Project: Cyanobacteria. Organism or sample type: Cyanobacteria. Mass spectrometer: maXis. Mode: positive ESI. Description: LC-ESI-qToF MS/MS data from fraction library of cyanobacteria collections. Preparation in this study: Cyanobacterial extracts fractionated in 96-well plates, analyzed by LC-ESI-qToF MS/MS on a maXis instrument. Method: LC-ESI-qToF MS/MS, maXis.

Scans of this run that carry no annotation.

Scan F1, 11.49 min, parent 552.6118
142.9548 17
183.1025 20
199.1032 17
226.9514 30
232.0709 19
254.2823 21
282.2828 19
314.2404 21
315.7769 24
352.9068 24
464.5180 19
465.2358 20
466.5317 19
466.7275 21
482.2991 20
522.5934 17
550.3509 17
550.6215 100

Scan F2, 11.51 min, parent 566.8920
158.9630 47
184.8864 11
226.9500 100
265.1269 10
282.3195 11
294.9411 33
321.2539 10
362.9246 88
363.9350 20
430.9120 52
498.9002 11
522.5602 24
523.5477 12
533.0594 12
548.5779 13
564.6079 14
565.3279 15
565.3692 13

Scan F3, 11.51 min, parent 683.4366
133.0824 8
146.1203 7
158.9619 12
226.9515 21
242.8999 7
251.1924 6
265.9572 7
289.2502 8
332.1751 6
345.1362 9
430.9338 7
457.3117 7
565.2603 6
632.9304 7
646.6480 7
681.0012 8
681.4076 12
683.4332 100

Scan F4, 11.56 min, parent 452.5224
185.1306 6
201.0738 5
218.9223 5
252.8797 4
261.0145 4
296.3336 5
316.2015 4
362.7063 5
365.1514 5
385.1934 4
408.3365 5
413.2642 12
425.4106 6
449.7548 5
450.2319 5
450.3015 5
450.9543 5
452.5177 100

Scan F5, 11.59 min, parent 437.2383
121.0889 5
158.9593 5
184.8907 6
188.9792 7
252.8699 6
253.8823 4
254.9027 5
371.1586 8
388.8518 6
434.2830 5
434.3686 8
437.2336 100

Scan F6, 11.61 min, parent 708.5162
158.9642 10
239.9126 8
401.9346 10
411.7536 14
430.9154 15
439.2015 22
495.2634 100
496.2687 34
497.2718 11
551.3267 45
552.3299 27
607.3940 9
608.3876 18
663.4541 61
664.4628 14
665.4479 26
705.4923 9
708.5102 56

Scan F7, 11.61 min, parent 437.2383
115.9712 3
135.0017 4
165.0196 5
226.9511 7
243.1417 3
244.1980 4
252.8715 4
331.1781 5
339.2014 3
354.2839 4
364.8468 3
406.2073 4
412.1923 5
434.2506 6
434.7668 4
435.2132 6
435.2419 7
437.2347 100

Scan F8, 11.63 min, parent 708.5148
226.9510 5
383.1399 7
439.2011 37
440.2075 4
495.2660 100
496.2690 37
497.2735 9
551.3248 55
552.3331 34
553.3340 7
607.3898 24
608.3863 14
609.4005 5
663.4536 62
664.4566 40
665.4575 11
666.4534 5
708.5129 89

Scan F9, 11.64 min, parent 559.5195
174.0738 7
177.1225 8
200.9499 7
216.9335 8
226.9527 11
227.9571 9
232.9756 10
282.8853 8
307.8699 8
326.1923 8
327.8983 8
328.2913 7
422.8779 7
423.9017 7
429.1423 7
501.3667 11
556.3133 14
559.5151 100

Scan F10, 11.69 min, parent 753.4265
94.0668 7
341.2171 8
362.9146 11
419.2452 7
420.2785 10
457.3757 9
474.3718 9
497.1726 7
514.3909 7
682.4355 11
683.4291 8
685.4329 100
686.4357 42
687.4401 24
749.5125 9
750.5184 9
751.6707 7
753.4177 12

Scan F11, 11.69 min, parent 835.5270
158.9628 10
173.0793 100
176.1387 10
216.9186 7
226.9509 56
294.9427 6
362.9243 21
429.3563 6
430.9146 7
498.8997 6
566.8902 20
567.8883 7
634.8767 8
685.1417 6
702.8578 7
703.5278 6
770.8573 7
771.4795 10

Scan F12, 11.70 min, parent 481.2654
133.0870 6
175.9482 6
226.9520 7
329.6590 6
331.1640 6
343.1278 5
344.9071 6
372.1711 6
395.1173 5
413.2739 5
417.2240 6
442.2972 7
467.9407 5
478.2389 7
478.7811 6
479.0313 7
479.2488 7
481.2634 100

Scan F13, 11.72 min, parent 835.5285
112.8507 12
158.9624 11
173.0779 100
174.0784 24
175.1326 12
226.9514 72
251.0936 8
265.9595 10
362.9223 12
430.9144 12
498.9039 15
566.8914 21
634.8768 14
685.4161 15
702.8685 36
770.8455 9
771.4960 9
831.5841 8

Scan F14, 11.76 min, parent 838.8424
119.8592 9
158.9641 19
173.0809 15
173.9371 10
226.9513 100
227.9528 14
265.9606 20
294.9378 29
301.9893 9
362.9245 22
364.9384 12
430.9091 19
498.9031 10
498.9643 11
566.8826 35
634.8725 22
702.8670 32
771.4828 12

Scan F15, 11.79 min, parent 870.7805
158.9598 16
226.9493 100
227.9478 17
265.9613 16
294.9352 10
305.1865 9
362.9219 23
363.9277 9
422.9347 10
430.9090 27
446.8892 10
498.9000 10
566.8945 13
702.8688 13
705.7941 9
803.4775 9
838.8291 9
868.7109 10

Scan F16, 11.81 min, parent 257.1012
90.9761 6
97.1011 7
120.9817 5
145.1116 4
179.0984 4
188.9875 9
189.0833 4
195.1325 6
214.1166 4
215.8997 6
216.0284 4
221.1423 5
244.0396 4
254.1725 4
255.0554 5
255.1185 5
255.1867 13
257.0995 100

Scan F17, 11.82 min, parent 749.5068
226.9539 17
254.1947 11
430.9197 15
437.2648 9
494.5725 11
511.2708 100
512.2740 24
513.2812 15
524.8477 9
542.9334 10
677.8055 10
683.4220 25
684.4471 10
746.8403 51
747.0722 12
747.8417 30
747.9700 10
749.5037 61

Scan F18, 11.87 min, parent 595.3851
158.9625 14
184.8383 9
186.0851 9
226.9510 19
252.8799 11
308.3414 10
313.1267 9
336.9223 10
346.1578 9
362.9330 15
430.9141 11
492.5484 13
525.2801 21
555.0020 11
560.5012 10
593.3890 14
593.5474 14
595.3809 100

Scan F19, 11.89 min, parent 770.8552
158.9628 63
226.9496 100
255.1568 9
325.0674 11
362.9238 37
419.9923 10
430.9113 45
466.2969 9
498.9016 46
566.8876 18
567.8986 11
634.8698 17
641.9340 10
685.3993 10
702.8578 14
734.7093 9
768.6890 11
770.8458 11

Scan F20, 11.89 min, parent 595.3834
120.9903 9
158.9668 15
184.8889 12
226.9486 35
252.8696 12
254.2821 9
265.9633 9
282.3102 9
388.8438 13
407.7730 9
492.5436 13
525.2834 15
526.2920 14
531.2040 9
556.5350 10
593.3779 12
593.5458 10
595.3789 100

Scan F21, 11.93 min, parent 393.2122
149.0232 4
153.0229 3
158.9646 11
224.9262 3
226.9525 12
241.9023 3
256.9694 5
262.9991 3
323.7023 4
323.9351 3
348.1824 4
362.1949 3
364.4369 4
390.1750 5
390.6834 3
391.1628 4
391.2006 5
393.2089 100

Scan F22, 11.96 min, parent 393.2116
112.0382 3
129.9875 3
140.9797 3
158.9633 3
167.0331 3
175.9590 3
189.0918 3
214.9886 3
226.9519 17
305.1279 3
324.8781 4
347.1140 3
349.2754 3
367.2580 3
391.1936 5
391.2374 4
391.3645 3
393.2100 100

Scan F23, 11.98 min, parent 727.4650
191.1167 11
226.9519 38
227.9610 9
294.9375 18
362.9219 12
430.9091 14
446.8851 9
498.8941 9
524.8305 21
583.3650 9
584.3941 9
592.8037 13
595.2501 9
685.4308 45
686.4396 36
687.4248 16
724.6243 12
727.4598 100

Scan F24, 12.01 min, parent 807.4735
158.9633 21
226.9511 35
227.9541 7
265.9621 11
268.9613 12
362.9240 9
430.9134 11
469.9256 6
498.9053 8
536.2396 10
537.9137 12
550.2570 10
566.8820 15
583.2300 7
609.2665 26
610.2698 8
634.8804 8
807.4678 100

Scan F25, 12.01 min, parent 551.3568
114.1311 10
142.9500 10
226.2567 11
226.9481 9
254.2796 16
256.2613 9
287.1433 10
464.5034 15
481.2552 21
485.2953 10
508.5427 41
509.5475 17
510.5585 11
521.1653 9
548.3300 9
549.4855 9
549.5189 20
551.3549 100

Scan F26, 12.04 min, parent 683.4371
158.9641 17
173.0719 9
219.0666 8
226.9462 20
236.1513 10
265.9636 9
311.1362 11
332.1750 10
387.2328 9
488.8821 10
548.9694 12
592.1171 9
595.3857 10
613.3362 9
660.8297 9
680.3831 9
680.6946 9
683.4343 100

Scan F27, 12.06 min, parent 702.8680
46.0029 4
158.9641 24
159.9764 5
165.0940 4
186.8895 4
226.9500 52
227.9583 8
294.9383 8
362.9266 37
430.9149 100
431.9218 8
432.9167 4
498.8983 21
499.9075 6
531.2095 5
566.8884 23
699.6975 5
700.3929 7

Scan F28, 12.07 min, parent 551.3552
122.0942 9
129.9872 10
145.9641 11
158.9607 11
181.9544 9
254.2793 28
281.9820 10
282.3170 22
284.3003 10
320.8618 10
465.2435 9
481.2594 19
508.5475 37
509.5460 11
534.5853 11
548.5701 14
549.5895 14
551.3491 100

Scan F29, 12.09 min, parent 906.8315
86.0669 6
226.9527 100
243.1236 6
265.9630 8
294.9416 19
311.3052 9
362.9254 17
430.9151 23
431.9179 9
498.9028 12
566.8912 7
634.8787 11
702.8630 12
770.8521 15
771.8304 9
838.8397 9
903.5634 18
904.5665 14

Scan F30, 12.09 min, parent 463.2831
139.1378 15
158.9647 64
174.9493 19
196.1099 14
226.9521 61
294.9364 21
311.1512 16
393.2047 18
394.2155 19
395.2088 16
396.2144 15
419.3167 15
423.3201 14
446.4501 15
460.3076 15
461.1552 20
461.2728 22
463.2817 100

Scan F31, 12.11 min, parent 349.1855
121.0847 2
122.0986 3
202.7679 2
213.2644 2
216.1924 3
217.0829 3
247.1212 3
266.0353 2
273.1491 3
276.1010 2
307.1646 2
308.1247 3
311.2278 2
346.1518 4
347.1263 4
347.1674 13
347.2097 3
349.1839 100

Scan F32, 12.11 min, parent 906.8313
158.9572 17
197.9731 10
226.9508 100
362.9244 18
430.9123 22
498.8995 26
500.9609 9
562.0901 8
566.8924 20
567.9053 8
634.8813 25
702.8675 34
741.8868 9
770.8517 24
771.8491 10
838.8290 9
903.5706 31
904.5654 20

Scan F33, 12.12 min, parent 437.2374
184.8942 5
225.8853 6
252.9273 8
254.8395 7
305.9173 6
320.8725 7
367.0098 6
406.2487 6
434.2876 11
435.2282 6
437.2362 100

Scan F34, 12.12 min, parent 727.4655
122.0942 9
135.0019 15
158.9675 18
184.8960 13
309.9791 9
317.8955 11
391.1949 9
437.8854 9
451.3899 9
657.3497 15
658.3666 10
684.2099 11
685.4311 17
685.8820 9
686.4385 31
687.4083 9
725.6650 9
727.4614 100

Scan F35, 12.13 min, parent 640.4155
130.1576 27
156.0785 37
158.9667 46
226.9514 65
228.9587 27
299.0625 29
310.3120 32
325.0572 28
353.8089 33
362.9202 31
369.1786 32
485.0967 32
556.6581 28
569.3024 37
579.3966 29
627.5148 28
638.4254 35
640.4108 100

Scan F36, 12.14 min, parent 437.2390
165.0146 7
232.9510 6
233.0056 6
252.8733 12
299.2047 6
302.1830 6
303.1109 6
371.1539 12
373.0547 10
434.3090 7
434.7672 6
435.2179 6
435.2828 4
437.2351 100

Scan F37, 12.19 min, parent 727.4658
158.9656 15
216.9288 9
226.9572 8
230.1887 9
238.1219 8
252.8668 12
271.1624 8
311.9265 9
350.3430 9
388.8636 9
398.8285 10
476.1082 8
584.4080 8
685.4348 37
686.4410 18
688.4636 10
723.5084 11
727.4575 100

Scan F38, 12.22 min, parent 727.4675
158.9620 8
163.1458 10
219.0959 9
226.9517 22
252.8858 10
299.6762 10
299.9278 8
415.8264 10
592.8096 8
593.8005 8
595.2446 8
657.3599 9
685.4357 21
686.4399 14
688.4495 12
692.7733 11
702.9096 8
727.4618 100

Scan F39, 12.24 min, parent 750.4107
185.1306 5
226.9546 14
494.5815 4
495.5942 4
547.0363 5
613.4208 5
653.3259 5
655.3029 5
683.4298 16
693.3467 5
709.3799 100
710.3856 57
711.3830 60
712.3844 31
713.3893 6
746.8476 10
747.8540 18
748.8618 7

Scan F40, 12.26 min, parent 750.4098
226.9499 5
693.3492 5
694.3553 4
709.3790 100
710.3855 33
711.3809 46
712.3801 16
713.3896 6
747.8561 4

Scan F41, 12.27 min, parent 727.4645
200.9499 9
207.1387 10
285.2400 9
344.7965 9
362.2027 13
362.9240 9
425.1688 10
458.9694 9
555.9167 9
558.5618 10
685.4413 43
686.4355 14
687.4270 14
725.3859 12
725.5169 15
725.6010 12
725.7350 12
727.4614 100

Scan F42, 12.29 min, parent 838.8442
135.0066 7
158.9651 19
173.0801 7
226.9510 100
226.9907 7
265.9573 8
294.9409 6
362.9267 15
363.9284 9
430.9129 25
498.9046 14
566.8837 21
634.8778 7
702.8604 31
703.8769 8
770.8562 8
772.4850 8
835.5430 9

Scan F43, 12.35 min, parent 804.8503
129.9896 22
158.9648 38
205.1897 21
221.1868 21
226.9501 65
265.9644 33
294.9331 61
362.9288 37
427.8524 24
430.9154 29
431.9204 31
498.9048 27
566.8928 23
609.2637 100
610.2703 33
634.8597 57
673.8810 27
801.5057 24

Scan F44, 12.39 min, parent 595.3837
127.0362 10
214.9971 9
226.9536 12
262.0959 8
284.2624 8
332.1606 11
430.9123 8
493.5325 9
494.5555 10
525.2895 14
526.2901 8
528.3004 8
551.5766 9
558.5561 10
564.7446 13
592.8924 9
593.5128 15
595.3807 100

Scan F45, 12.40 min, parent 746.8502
693.3512 7
709.3790 100
710.3834 39
711.3789 11
746.8454 6

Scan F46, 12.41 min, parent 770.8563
158.9648 38
173.1558 6
226.9512 100
362.9283 26
417.0039 7
419.3447 6
430.9163 30
447.9038 5
468.9314 5
469.9350 10
498.8994 21
499.9045 8
566.8920 16
567.8890 6
633.5365 6
634.8793 16
702.8522 11
768.6696 7

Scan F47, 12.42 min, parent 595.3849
117.0929 9
158.9638 17
184.8917 10
226.9492 49
245.1010 10
254.2815 16
282.3146 18
283.2680 11
296.3165 10
362.9238 21
493.5713 14
524.8387 9
525.2889 15
529.8066 10
553.3383 14
564.3522 9
592.4952 9
595.3793 100

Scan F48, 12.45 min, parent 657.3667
122.0962 24
134.9996 11
135.0736 10
137.1074 13
158.9616 38
218.9283 13
226.9521 30
236.1485 13
252.8715 13
297.2801 10
430.9126 11
456.8362 17
535.2446 11
588.1966 12
619.4345 10
621.9236 12
655.5711 21
657.3661 100

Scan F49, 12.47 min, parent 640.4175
90.9780 47
104.1068 40
108.0808 47
129.9827 39
134.0185 53
171.0643 46
226.9514 100
228.9525 36
243.9383 41
283.2599 36
324.3290 45
325.1216 39
364.9242 37
430.9247 39
432.9142 45
508.9210 38
569.3100 70
596.4790 38
